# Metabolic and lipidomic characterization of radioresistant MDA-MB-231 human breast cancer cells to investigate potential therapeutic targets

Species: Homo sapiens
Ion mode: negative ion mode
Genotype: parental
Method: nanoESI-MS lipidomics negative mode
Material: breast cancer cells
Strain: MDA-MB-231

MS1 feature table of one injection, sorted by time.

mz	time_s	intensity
589.9	83	2.7e3
1086.4	83	2.2e3
758.0	84	4.4e3
861.6	84	4.0e3
833.1	84	2.9e3
615.2	84	2.6e3
634.0	84	2.2e3
649.1	84	2.1e3
538.0	84	5.9e3
810.1	84	3.4e3
776.5	84	3.1e3
757.6	84	3.1e3
632.8	84	3.0e3
1037.8	84	2.3e3
870.5	84	2.1e3
785.2	84	5.8e3
886.3	84	3.4e3
1067.9	84	2.6e3
583.0	84	6.1e3
578.1	84	5.5e3
888.6	84	4.5e3
558.1	84	4.4e3
612.1	84	4.1e3
591.1	84	3.6e3
577.1	84	2.6e3
551.5	84	2.4e3
609.5	84	5.7e3
886.6	84	5.0e3
534.3	84	4.0e3
533.3	84	2.8e3
750.8	84	2.5e3
744.8	84	2.2e3
1014.5	84	2.2e3
632.0	84	2.5e3
750.6	84	2.5e3
792.6	84	2.2e3
578.3	84	4.5e3
775.6	84	3.0e3
1066.5	84	2.7e3
1037.2	84	2.6e3
1064.8	84	2.3e3
836.6	84	4.6e3
552.4	84	3.6e3
809.6	84	3.2e3
591.9	84	3.2e3
1038.3	84	2.7e3
1012.6	84	2.5e3
559.7	85	4.9e3
806.4	85	3.4e3
833.7	85	3.2e3
833.0	85	2.4e3
789.4	85	5.4e3
886.8	85	4.6e3
558.3	85	3.5e3
805.6	85	3.6e3
789.9	85	3.5e3
540.1	85	3.4e3
1040.6	85	3.3e3
540.4	85	2.7e3
835.6	85	5.8e3
511.1	85	5.5e3
789.4	85	5.1e3
582.3	85	4.7e3
592.2	85	4.5e3
614.2	85	4.0e3
557.3	85	3.6e3
1063.3	85	2.5e3
599.9	85	2.5e3
647.2	85	2.1e3
1059.8	85	2.1e3
581.0	85	3.5e3
579.1	85	3.0e3
592.9	85	3.2e3
1067.5	85	3.0e3
1037.7	85	2.6e3
575.6	85	2.6e3
1042.5	85	2.1e3
605.1	85	2.1e3
759.5	85	5.2e3
809.5	85	4.5e3
607.4	85	3.5e3
632.9	85	3.5e3
618.1	85	3.4e3
844.5	85	3.1e3
508.5	85	2.9e3
507.1	85	2.7e3
639.6	85	2.7e3
1062.4	85	2.7e3
630.6	85	2.6e3
598.9	85	2.4e3
568.2	85	5.7e3
567.1	85	4.6e3
550.1	85	4.1e3
510.6	85	4.0e3
634.2	85	2.4e3
862.7	85	2.4e3
611.5	86	3.7e3
808.8	86	3.5e3
766.5	86	2.8e3
722.6	86	2.8e3
883.6	86	2.7e3
1014.5	86	2.3e3
1060.6	86	2.1e3
748.6	86	5.1e3
747.8	86	5.0e3
566.9	86	4.2e3
784.6	86	3.7e3
593.6	86	3.4e3
587.6	86	4.8e3
600.0	86	2.8e3
836.2	86	2.6e3
777.5	86	2.4e3
791.3	86	2.3e3
807.5	86	5.5e3
807.0	86	4.4e3
759.1	86	3.3e3
750.6	86	2.6e3
551.4	86	2.6e3
804.5	86	2.5e3
872.6	86	2.1e3
596.3	86	5.4e3
556.8	86	5.0e3
552.2	86	3.3e3
593.2	86	3.2e3
861.9	86	2.9e3
721.6	86	2.8e3
534.2	86	4.6e3
1065.9	86	3.3e3
630.8	86	3.3e3
762.3	86	2.8e3
839.6	86	2.8e3
885.0	86	2.5e3
512.4	86	2.3e3
1069.3	86	2.2e3
615.9	86	5.0e3
749.5	86	3.4e3
581.1	86	2.8e3
816.5	86	2.7e3
1063.1	86	2.4e3
792.3	86	2.3e3
484.3	86	2.2e3
764.5	86	2.2e3
888.7	86	4.3e3
861.6	86	3.8e3
616.3	86	3.4e3
812.6	86	3.3e3
598.2	86	2.9e3
549.0	86	2.8e3
776.8	86	2.6e3
511.8	86	2.5e3
746.5	86	2.4e3
539.4	87	5.5e3
596.2	87	5.4e3
758.2	87	4.5e3
834.4	87	3.6e3
631.0	87	3.2e3
508.3	87	3.2e3
639.9	87	2.5e3
805.0	87	2.4e3
811.5	87	2.2e3
523.3	87	2.2e3
592.4	87	3.7e3
805.9	87	3.2e3
581.2	87	2.7e3
1066.2	87	2.2e3
590.4	87	3.8e3
835.1	87	2.4e3
567.5	87	3.5e3
591.2	87	3.1e3
609.9	87	5.9e3
718.6	87	4.6e3
588.9	87	4.1e3
759.0	87	3.7e3
819.4	87	3.5e3
1066.8	87	3.1e3
837.5	87	3.0e3
716.6	87	2.5e3
766.7	87	2.4e3
1012.3	87	2.4e3
791.4	87	2.2e3
538.6	87	5.4e3
626.3	87	3.1e3
595.3	88	5.6e3
606.9	88	4.9e3
537.9	88	4.8e3
560.1	88	4.6e3
806.7	88	4.0e3
889.7	88	3.8e3
722.5	88	2.6e3
718.3	88	2.4e3
624.1	88	2.4e3
632.4	88	2.3e3
539.1	88	6.1e3
578.1	88	4.9e3
616.7	88	3.0e3
1062.7	88	2.7e3
812.4	88	2.3e3
621.1	88	2.2e3
511.3	88	4.5e3
762.1	88	2.9e3
774.5	88	2.8e3
749.6	88	2.7e3
591.4	88	2.7e3
863.7	88	6.2e3
558.1	88	4.4e3
861.5	88	4.3e3
576.9	88	3.0e3
814.2	88	2.8e3
732.3	88	2.2e3
533.0	88	3.1e3
540.2	88	3.5e3
551.3	88	3.7e3
834.5	88	3.5e3
556.4	88	2.7e3
844.5	88	2.5e3
540.4	88	2.3e3
835.6	88	5.6e3
511.0	88	5.3e3
583.3	88	5.2e3
613.2	88	4.3e3
1066.4	88	3.2e3
569.2	88	2.7e3
595.8	89	4.1e3
551.2	89	3.9e3
550.3	89	3.4e3
783.7	89	2.6e3
789.9	89	2.3e3
859.6	89	2.3e3
608.4	89	6.2e3
864.6	89	4.1e3
613.0	89	3.8e3
619.0	89	2.6e3
631.9	89	2.6e3
622.3	89	2.3e3
579.3	89	2.3e3
649.2	89	2.1e3
538.7	89	4.7e3
612.3	89	4.3e3
576.2	89	3.6e3
775.6	89	3.6e3
597.1	89	3.0e3
581.2	89	3.0e3
509.3	89	6.1e3
611.2	89	5.4e3
552.2	89	3.3e3
624.2	89	2.6e3
1014.5	89	2.5e3
532.7	89	2.2e3
539.2	89	5.9e3
759.4	89	5.3e3
818.5	89	5.0e3
606.4	89	4.3e3
776.6	89	3.6e3
596.3	89	4.3e3
600.0	89	3.0e3
600.0	89	2.8e3
577.5	89	2.8e3
1041.4	89	2.8e3
719.6	89	2.7e3
632.8	89	2.7e3
817.5	89	2.5e3
778.5	89	2.2e3
646.3	89	2.1e3
592.0	89	4.6e3
576.1	89	4.1e3
607.4	89	3.8e3
816.5	89	2.2e3
863.7	89	6.2e3
809.3	89	4.1e3
810.3	89	3.4e3
593.5	89	3.0e3
748.3	89	2.8e3
835.6	90	5.1e3
861.6	90	4.4e3
718.6	90	4.3e3
913.6	90	2.6e3
1040.9	90	2.2e3
595.1	90	5.9e3
761.9	90	4.1e3
750.7	90	3.1e3
589.7	90	2.9e3
777.6	90	2.8e3
619.1	90	2.3e3
538.0	90	5.5e3
567.7	90	3.8e3
618.1	90	3.5e3
590.4	90	3.4e3
1086.2	90	2.3e3
484.1	90	2.3e3
1014.4	90	2.1e3
596.1	90	5.0e3
836.4	90	3.5e3
844.5	90	3.1e3
512.1	90	3.1e3
722.6	90	3.0e3
832.4	90	2.8e3
640.3	90	2.7e3
838.5	90	2.6e3
810.8	90	2.5e3
553.1	90	2.2e3
1034.3	90	2.1e3
757.9	90	3.6e3
834.7	90	3.3e3
509.8	90	2.9e3
1038.2	90	2.5e3
557.8	90	2.5e3
1066.0	90	2.4e3
635.0	90	2.3e3
807.9	90	5.8e3
611.7	90	4.2e3
616.5	90	3.4e3
804.6	90	3.0e3
773.5	90	2.2e3
582.8	90	6.0e3
886.6	90	6.0e3
790.5	90	3.8e3
805.5	90	3.5e3
591.0	90	3.3e3
719.6	90	3.0e3
1087.7	90	2.3e3
1061.3	90	2.2e3
590.1	90	4.6e3
599.2	90	2.3e3
1040.2	90	2.3e3
773.6	90	2.3e3
1064.6	90	2.2e3
1066.7	91	3.3e3
831.7	91	3.2e3
783.5	91	2.7e3
913.6	91	2.3e3
641.2	91	2.3e3
1087.1	91	2.1e3
616.1	91	5.6e3
511.1	91	5.5e3
587.9	91	4.8e3
775.8	91	3.4e3
589.8	91	3.2e3
579.2	91	3.1e3
814.3	91	2.2e3
1042.3	91	2.1e3
534.2	91	4.4e3
577.8	91	3.8e3
762.3	91	3.2e3
549.2	91	3.1e3
507.1	91	2.7e3
792.5	91	2.4e3
766.5	91	2.4e3
636.9	91	2.2e3
560.6	91	5.1e3
550.2	91	4.0e3
810.5	91	3.5e3
551.1	91	3.4e3
789.9	91	3.3e3
821.6	91	2.2e3
582.2	91	4.7e3
864.6	91	4.2e3
833.3	91	2.9e3
749.6	91	2.9e3
1063.8	91	2.4e3
1042.8	91	2.2e3
608.0	91	5.3e3
612.6	91	4.4e3
591.1	91	3.4e3
837.7	91	2.8e3
600.3	91	2.8e3
557.7	91	2.6e3
640.0	91	2.5e3
533.4	91	2.4e3
567.2	91	4.6e3
808.6	91	4.3e3
718.6	91	3.8e3
842.5	91	2.3e3
539.0	91	5.7e3
611.2	91	5.6e3
580.2	91	3.8e3
775.6	91	3.8e3
746.7	91	2.7e3
593.6	91	2.7e3
722.8	91	2.6e3
1041.2	91	2.2e3
557.1	92	5.1e3
591.8	92	3.1e3
830.8	92	2.2e3
863.6	92	6.2e3
589.2	92	4.3e3
758.2	92	4.3e3
552.2	92	3.4e3
783.7	92	3.4e3
607.1	92	4.6e3
631.1	92	2.8e3
757.6	92	2.5e3
616.0	92	5.4e3
567.1	92	5.1e3
611.9	92	4.6e3
836.5	92	4.0e3
1040.4	92	3.4e3
819.5	92	3.3e3
549.8	92	3.2e3
831.6	92	2.9e3
630.9	92	2.9e3
